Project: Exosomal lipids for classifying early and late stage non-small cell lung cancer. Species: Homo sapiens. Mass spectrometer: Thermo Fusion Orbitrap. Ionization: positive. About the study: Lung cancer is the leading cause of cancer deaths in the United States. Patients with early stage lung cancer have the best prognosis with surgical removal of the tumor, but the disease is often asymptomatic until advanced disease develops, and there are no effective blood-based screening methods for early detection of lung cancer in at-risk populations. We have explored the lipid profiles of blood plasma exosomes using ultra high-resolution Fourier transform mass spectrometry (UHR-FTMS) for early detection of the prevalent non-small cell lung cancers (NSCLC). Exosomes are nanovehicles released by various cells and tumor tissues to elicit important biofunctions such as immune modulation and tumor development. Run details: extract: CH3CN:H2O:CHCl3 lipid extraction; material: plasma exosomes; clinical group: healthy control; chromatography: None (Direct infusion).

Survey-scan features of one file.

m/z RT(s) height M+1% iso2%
485.359 174 2.8e6 - -
701.619 174 2.6e6 50 13
282.279 174 2.6e6 18 -
272.186 174 2.5e6 14 -
195.102 174 2.4e6 - -
850.786 174 2.2e6 62 18
288.290 174 2.2e6 15 -
430.244 174 2.0e6 21 -
302.196 174 2.0e6 17 -
441.788 174 2.0e6 48 -
736.543 174 1.9e6 52 12
300.199 174 1.8e6 33 -
284.295 174 1.8e6 18 -
713.422 174 1.8e6 - -
764.574 174 1.7e6 51 12
270.279 174 1.7e6 18 -
440.410 174 1.7e6 - -
310.310 174 1.6e6 24 -
694.496 174 1.6e6 44 11
369.384 174 1.5e6 26 -
849.774 174 1.5e6 20 -
872.770 174 1.3e6 - -
193.122 174 1.3e6 12 -
666.618 174 1.3e6 - -
503.325 174 1.3e6 27 -
488.301 174 1.3e6 30 -
416.228 174 1.2e6 - -
279.232 174 1.2e6 16 -
384.772 174 1.2e6 46 -
411.431 174 1.2e6 28 -
540.426 174 1.2e6 - -
460.254 174 1.1e6 22 -
468.441 174 1.1e6 29 -
676.680 174 1.1e6 - -
846.755 174 9.9e5 - -
360.238 174 9.5e5 17 -
750.559 174 9.1e5 63 -
898.786 174 9.0e5 64 -
502.316 174 8.6e5 28 -
243.183 174 8.1e5 30 -
903.820 174 8.0e5 - -
792.606 174 7.9e5 56 -
568.457 174 7.2e5 38 -
221.154 174 6.7e5 - -
878.817 174 6.7e5 63 20
244.263 174 6.5e5 - -
778.590 174 6.4e5 51 -
585.375 174 6.2e5 - -
882.569 174 6.2e5 - -
820.739 174 6.2e5 - -
462.147 174 6.2e5 35 22
315.253 174 5.9e5 - -
823.758 174 5.7e5 25 -
681.650 174 5.6e5 39 -
619.614 174 5.6e5 - -
484.384 174 5.6e5 - -
346.222 174 5.4e5 - -
555.364 174 5.4e5 31 -
498.804 174 5.3e5 55 -
427.251 174 5.3e5 - -
609.325 174 5.2e5 - -
876.792 174 5.1e5 - -
723.588 174 5.0e5 42 -
685.624 174 5.0e5 51 -
369.352 174 4.9e5 - -
258.170 174 4.9e5 - -
528.411 174 4.8e5 35 -
258.279 174 4.8e5 - -
376.233 174 4.8e5 - -
446.254 174 4.7e5 30 -
668.634 174 4.5e5 - -
228.269 174 4.4e5 - -
474.233 174 4.3e5 - -
699.406 174 4.2e5 37 -
220.146 174 4.1e5 - -
905.836 174 4.0e5 43 -
572.437 174 4.0e5 30 -
473.286 174 3.9e5 - -
604.370 174 3.8e5 - -
490.265 174 3.8e5 - -
890.817 174 3.7e5 58 -
806.570 174 3.7e5 51 -
440.358 174 3.7e5 - -
355.070 174 3.6e5 - -
278.186 174 3.6e5 41 -
251.201 174 3.4e5 - -
1343.930 174 3.4e5 - -
870.755 174 3.4e5 - -
567.364 174 3.4e5 - -
360.202 174 3.3e5 - -
647.645 174 3.3e5 - -
314.305 174 3.2e5 - -
332.207 174 3.1e5 - -
862.786 174 3.1e5 55 -
621.629 174 3.0e5 - -
794.723 174 2.9e5 52 -
617.356 174 2.9e5 - -
467.244 174 2.9e5 - -
255.159 174 2.9e5 - -
257.267 174 2.8e5 - -
179.107 174 2.8e5 - -
453.188 174 2.8e5 - -
888.802 174 2.8e5 67 -
268.263 174 2.7e5 - -
780.551 174 2.7e5 38 -
574.286 174 2.7e5 - -
983.875 174 2.7e5 66 -
683.491 174 2.5e5 - -
944.726 174 2.5e5 75 -
743.433 174 2.5e5 - -
642.618 174 2.4e5 - -
244.191 174 2.4e5 - -
607.391 174 2.4e5 - -
249.185 174 2.4e5 - -
474.270 174 2.3e5 - -
932.726 174 2.3e5 - -
1000.803 174 2.3e5 - -
529.385 174 2.3e5 - -
932.864 174 2.2e5 82 -
352.321 174 2.2e5 - -
362.298 174 2.2e5 - -
836.770 174 2.2e5 - -
417.218 174 2.2e5 - -
768.537 174 2.1e5 - -
907.773 174 2.1e5 68 -
228.196 174 2.1e5 - -
396.332 174 2.1e5 - -
788.616 174 2.1e5 - -
922.786 174 2.1e5 63 -
691.622 174 2.0e5 - -
209.117 174 2.0e5 - -
858.482 174 2.0e5 - -
718.646 174 2.0e5 - -
806.621 174 2.0e5 - -
469.327 174 2.0e5 - -
629.401 174 2.0e5 - -
463.801 174 2.0e5 - -
460.269 174 2.0e5 - -
997.604 174 2.0e5 - -
434.780 174 2.0e5 - -
287.277 174 1.9e5 - -
383.400 174 1.9e5 - -
513.354 174 1.9e5 - -
665.656 174 1.9e5 - -
757.448 174 1.9e5 - -
459.298 174 1.8e5 - -
850.543 174 1.8e5 - -
864.802 174 1.7e5 70 -
644.420 174 1.7e5 - -
180.138 174 1.7e5 - -
931.852 174 1.7e5 - -
654.515 174 1.7e5 - -
902.808 174 1.7e5 - -
504.296 174 1.6e5 - -
948.720 174 1.6e5 68 -
926.817 174 1.6e5 83 -
283.190 174 1.6e5 - -
708.512 174 1.6e5 - -
834.754 174 1.5e5 - -
845.742 174 1.5e5 - -
459.416 174 1.5e5 - -
613.370 174 1.5e5 - -
344.207 174 1.5e5 - -
587.318 174 1.5e5 - -
222.143 174 1.5e5 - -
519.320 174 1.5e5 - -
722.681 174 1.5e5 - -
986.926 174 1.5e5 - -
640.603 174 1.4e5 - -
886.786 174 1.4e5 - -
221.117 174 1.4e5 - -
586.438 174 1.3e5 - -
774.708 174 1.3e5 - -
918.710 174 1.3e5 - -
390.249 174 1.3e5 - -
594.601 174 1.3e5 - -
217.159 174 1.2e5 - -
904.745 174 1.2e5 - -
484.436 174 1.2e5 - -
337.329 174 1.2e5 - -
417.369 174 1.1e5 - -
235.206 174 1.0e5 - -
394.754 174 1.0e5 - -
900.535 174 1.0e5 - -
861.774 174 9.6e4 - -
564.359 174 9.5e4 - -
692.480 179 2.3e5 - -
928.833 179 1.4e5 - -
277.216 179 1.1e5 - -
204.089 196 9.7e3 - -
202.078 202 6.5e5 18 -
1199.355 202 1.1e3 - -
341.127 202 4.1e2 - -
202.078 208 6.4e5 18 -
204.093 208 8.4e3 - -
1199.191 208 9.6e2 - -
947.626 208 7.1e2 - -
216.076 208 4.8e2 - -
341.147 208 4.0e2 - -
1566.497 208 3.9e2 - -
